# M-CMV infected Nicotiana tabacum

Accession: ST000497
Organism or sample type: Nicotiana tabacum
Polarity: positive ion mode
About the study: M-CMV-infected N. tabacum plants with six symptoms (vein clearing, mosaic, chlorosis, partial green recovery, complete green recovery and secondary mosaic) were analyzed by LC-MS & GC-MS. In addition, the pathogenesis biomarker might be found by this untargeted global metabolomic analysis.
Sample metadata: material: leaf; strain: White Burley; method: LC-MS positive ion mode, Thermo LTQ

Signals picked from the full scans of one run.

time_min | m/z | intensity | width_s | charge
0.02 | 191.9 | 2.9e4 | 2 | -
0.02 | 310.1 | 1.2e4 | 4 | -
0.13 | 303.5 | 1.3e4 | 9 | -
0.32 | 295.2 | 1.5e4 | 7 | -
0.32 | 303.5 | 1.4e4 | 6 | -
0.44 | 295.2 | 1.6e4 | 4 | -
0.50 | 303.5 | 1.2e4 | 3 | -
0.52 | 360.1 | 2.0e4 | 2 | -
0.52 | 392.0 | 2.0e4 | 1 | -
0.52 | 574.1 | 1.7e4 | 2 | -
0.52 | 257.3 | 1.5e4 | 2 | -
0.53 | 348.7 | 5.5e4 | 2 | -
0.53 | 439.6 | 3.1e4 | 3 | -
0.53 | 427.2 | 2.4e4 | 2 | -
0.53 | 292.4 | 2.4e4 | 1 | -
0.53 | 539.2 | 2.3e4 | 5 | -
0.53 | 523.1 | 2.3e4 | 2 | -
0.53 | 520.5 | 2.1e4 | 3 | -
0.53 | 526.8 | 1.7e4 | 2 | -
0.53 | 737.0 | 1.7e4 | 2 | -
0.53 | 753.6 | 1.6e4 | 2 | -
0.53 | 623.8 | 1.5e4 | 3 | -
0.53 | 273.1 | 1.4e4 | 5 | -
0.53 | 781.7 | 1.2e4 | 2 | -
0.53 | 456.4 | 1.2e4 | 2 | -
0.53 | 193.0 | 5.7e4 | 5 | -
0.53 | 363.6 | 4.9e4 | 2 | -
0.53 | 346.7 | 4.6e4 | 5 | -
0.53 | 474.4 | 4.5e4 | 5 | -
0.53 | 558.1 | 3.9e4 | 3 | -
0.53 | 637.4 | 3.8e4 | 4 | -
0.53 | 590.4 | 3.4e4 | 2 | -
0.53 | 432.9 | 3.2e4 | 2 | -
0.53 | 402.3 | 2.9e4 | 1 | -
0.53 | 374.7 | 2.8e4 | 3 | -
0.53 | 291.0 | 2.7e4 | 3 | -
0.53 | 286.7 | 2.6e4 | 3 | -
0.53 | 728.8 | 2.5e4 | 7 | -
0.53 | 779.1 | 2.4e4 | 2 | -
0.53 | 595.1 | 2.4e4 | 3 | -
0.53 | 430.4 | 2.4e4 | 4 | -
0.53 | 758.6 | 2.4e4 | 5 | -
0.53 | 635.7 | 2.3e4 | 2 | -
0.53 | 674.0 | 2.2e4 | 3 | -
0.53 | 530.3 | 2.0e4 | 5 | -
0.53 | 395.8 | 2.0e4 | 1 | -
0.53 | 491.0 | 2.0e4 | 3 | -
0.53 | 643.3 | 1.9e4 | 2 | -
0.53 | 804.3 | 1.8e4 | 2 | -
0.53 | 308.4 | 1.8e4 | 2 | -
0.53 | 424.8 | 1.8e4 | 3 | -
0.53 | 554.1 | 1.6e4 | 6 | -
0.53 | 282.1 | 1.6e4 | 3 | -
0.53 | 256.2 | 1.5e4 | 3 | -
0.53 | 564.2 | 1.5e4 | 3 | -
0.53 | 359.3 | 1.4e4 | 2 | -
0.53 | 914.9 | 1.3e4 | 3 | -
0.53 | 699.3 | 1.3e4 | 2 | -
0.53 | 501.4 | 1.3e4 | 3 | -
0.54 | 162.2 | 5.7e4 | 5 | -
0.54 | 262.2 | 5.1e4 | 3 | -
0.54 | 550.1 | 4.3e4 | 2 | -
0.54 | 408.8 | 4.0e4 | 5 | -
0.54 | 443.1 | 3.5e4 | 5 | -
0.54 | 232.1 | 3.5e4 | 5 | -
0.54 | 260.8 | 3.4e4 | 5 | -
0.54 | 378.7 | 3.4e4 | 2 | -
0.54 | 411.3 | 3.4e4 | 5 | -
0.54 | 813.2 | 3.3e4 | 2 | -
0.54 | 377.9 | 3.0e4 | 5 | -
0.54 | 559.9 | 2.9e4 | 2 | -
0.54 | 483.1 | 2.8e4 | 6 | -
0.54 | 349.9 | 2.7e4 | 2 | -
0.54 | 552.9 | 2.7e4 | 3 | -
0.54 | 687.7 | 2.6e4 | 5 | -
0.54 | 690.7 | 2.6e4 | 4 | -
0.54 | 566.7 | 2.5e4 | 2 | -
0.54 | 666.1 | 2.4e4 | 3 | -
0.54 | 769.2 | 2.3e4 | 3 | -
0.54 | 577.5 | 2.2e4 | 4 | -
0.54 | 281.0 | 2.2e4 | 3 | -
0.54 | 561.2 | 2.2e4 | 4 | -
0.54 | 825.9 | 2.1e4 | 2 | -
0.54 | 639.7 | 2.0e4 | 5 | -
0.54 | 477.6 | 1.9e4 | 4 | -
0.54 | 792.4 | 1.8e4 | 6 | -
0.54 | 947.4 | 1.8e4 | 3 | -
0.54 | 284.1 | 1.7e4 | 2 | -
0.54 | 776.4 | 1.7e4 | 2 | -
0.54 | 687.0 | 1.6e4 | 5 | -
0.54 | 387.1 | 1.3e4 | 3 | -
0.54 | 226.9 | 1.3e4 | 5 | -
0.54 | 901.9 | 1.2e4 | 3 | -
0.55 | 177.0 | 6.9e4 | 5 | -
0.55 | 177.9 | 6.1e4 | 4 | -
0.55 | 446.0 | 4.3e4 | 4 | -
0.55 | 516.2 | 4.1e4 | 4 | -
0.55 | 276.7 | 4.0e4 | 5 | -
0.55 | 702.7 | 3.6e4 | 6 | -
0.55 | 532.8 | 3.6e4 | 5 | -
0.55 | 581.2 | 3.4e4 | 4 | -
0.55 | 448.1 | 3.0e4 | 2 | -
0.55 | 515.0 | 3.0e4 | 2 | -
0.55 | 417.5 | 2.9e4 | 3 | -
0.55 | 447.1 | 2.9e4 | 5 | -
0.55 | 518.9 | 2.8e4 | 2 | -
0.55 | 436.7 | 2.7e4 | 3 | -
0.55 | 330.8 | 2.6e4 | 3 | -
0.55 | 787.0 | 2.5e4 | 3 | -
0.55 | 345.7 | 2.5e4 | 3 | -
0.55 | 444.0 | 2.5e4 | 3 | -
0.55 | 240.1 | 2.5e4 | 4 | -
0.55 | 380.6 | 2.5e4 | 7 | -
0.55 | 616.8 | 2.4e4 | 3 | -
0.55 | 593.1 | 2.4e4 | 5 | -
0.55 | 255.2 | 2.3e4 | 8 | -
0.55 | 426.5 | 2.3e4 | 4 | -
0.55 | 546.2 | 2.3e4 | 3 | -
0.55 | 725.3 | 2.1e4 | 3 | -
0.55 | 645.1 | 2.0e4 | 5 | -
0.55 | 682.7 | 1.9e4 | 4 | -
0.55 | 709.8 | 1.9e4 | 4 | -
0.55 | 722.4 | 1.9e4 | 3 | -
0.55 | 493.3 | 1.8e4 | 5 | -
0.55 | 799.3 | 1.8e4 | 4 | -
0.55 | 848.5 | 1.7e4 | 6 | -
0.55 | 442.3 | 1.6e4 | 3 | -
0.55 | 388.2 | 1.5e4 | 3 | -
0.55 | 298.0 | 1.4e4 | 5 | -
0.55 | 908.1 | 1.3e4 | 9 | -
0.55 | 353.7 | 1.2e4 | 4 | -
0.55 | 251.9 | 6.3e4 | 5 | -
0.55 | 134.1 | 6.3e4 | 5 | -
0.55 | 263.8 | 5.9e4 | 2 | -
0.55 | 588.9 | 4.6e4 | 6 | -
0.55 | 349.3 | 4.2e4 | 3 | -
0.55 | 630.0 | 3.8e4 | 2 | -
0.55 | 347.5 | 3.3e4 | 3 | -
0.55 | 490.3 | 3.3e4 | 4 | -
0.55 | 718.9 | 3.1e4 | 3 | -
0.55 | 595.9 | 3.0e4 | 2 | -
0.55 | 928.6 | 2.9e4 | 2 | -
0.55 | 437.7 | 2.8e4 | 4 | -
0.55 | 941.5 | 2.7e4 | 2 | -
0.55 | 512.2 | 2.7e4 | 4 | -
0.55 | 631.0 | 2.6e4 | 3 | -
0.55 | 762.4 | 2.6e4 | 8 | 1
0.55 | 428.7 | 2.5e4 | 5 | -
0.55 | 654.4 | 2.5e4 | 4 | -
0.55 | 470.0 | 2.4e4 | 4 | -
0.55 | 538.7 | 2.4e4 | 3 | -
0.55 | 834.3 | 2.4e4 | 3 | -
0.55 | 759.9 | 2.4e4 | 4 | -
0.55 | 575.8 | 2.3e4 | 3 | -
0.55 | 803.5 | 1.9e4 | 4 | -
0.55 | 894.7 | 1.9e4 | 4 | -
0.55 | 294.9 | 1.9e4 | 3 | -
0.55 | 693.8 | 1.9e4 | 3 | -
0.55 | 548.7 | 1.8e4 | 5 | -
0.55 | 784.8 | 1.8e4 | 4 | -
0.55 | 676.9 | 1.7e4 | 4 | -
0.55 | 721.3 | 1.6e4 | 3 | -
0.55 | 544.0 | 1.6e4 | 2 | -
0.55 | 472.9 | 1.6e4 | 3 | -
0.55 | 645.9 | 1.5e4 | 4 | -
0.55 | 737.7 | 1.5e4 | 3 | -
0.55 | 332.9 | 1.2e4 | 4 | -
0.56 | 517.2 | 4.7e4 | 2 | -
0.56 | 589.2 | 3.9e4 | 4 | -
0.56 | 379.8 | 3.7e4 | 4 | -
0.56 | 704.8 | 3.7e4 | 7 | 1
0.56 | 445.0 | 3.4e4 | 5 | -
0.56 | 434.9 | 3.4e4 | 2 | -
0.56 | 788.2 | 3.4e4 | 3 | -
0.56 | 626.3 | 3.3e4 | 3 | -
0.56 | 541.1 | 3.0e4 | 4 | -
0.56 | 481.1 | 3.0e4 | 2 | -
0.56 | 574.0 | 2.9e4 | 3 | -
0.56 | 588.3 | 2.9e4 | 9 | -
0.56 | 756.6 | 2.8e4 | 3 | -
0.56 | 563.2 | 2.8e4 | 2 | -
0.56 | 623.4 | 2.7e4 | 2 | -
0.56 | 680.6 | 2.7e4 | 2 | -
0.56 | 453.1 | 2.7e4 | 5 | -
0.56 | 174.0 | 2.7e4 | 5 | -
0.56 | 868.9 | 2.7e4 | 3 | -
0.56 | 381.9 | 2.7e4 | 3 | -
0.56 | 633.7 | 2.6e4 | 4 | -
0.56 | 231.0 | 2.6e4 | 5 | -
0.56 | 479.2 | 2.5e4 | 5 | -
0.56 | 427.4 | 2.4e4 | 3 | -
0.56 | 489.5 | 2.4e4 | 4 | -
0.56 | 368.7 | 2.3e4 | 3 | -
0.56 | 644.3 | 2.3e4 | 4 | -
0.56 | 701.6 | 2.3e4 | 5 | -
0.56 | 988.3 | 2.3e4 | 4 | -
0.56 | 519.7 | 2.2e4 | 2 | -
0.56 | 446.5 | 2.2e4 | 3 | -
0.56 | 622.5 | 2.2e4 | 5 | -
0.56 | 723.7 | 2.2e4 | 5 | -
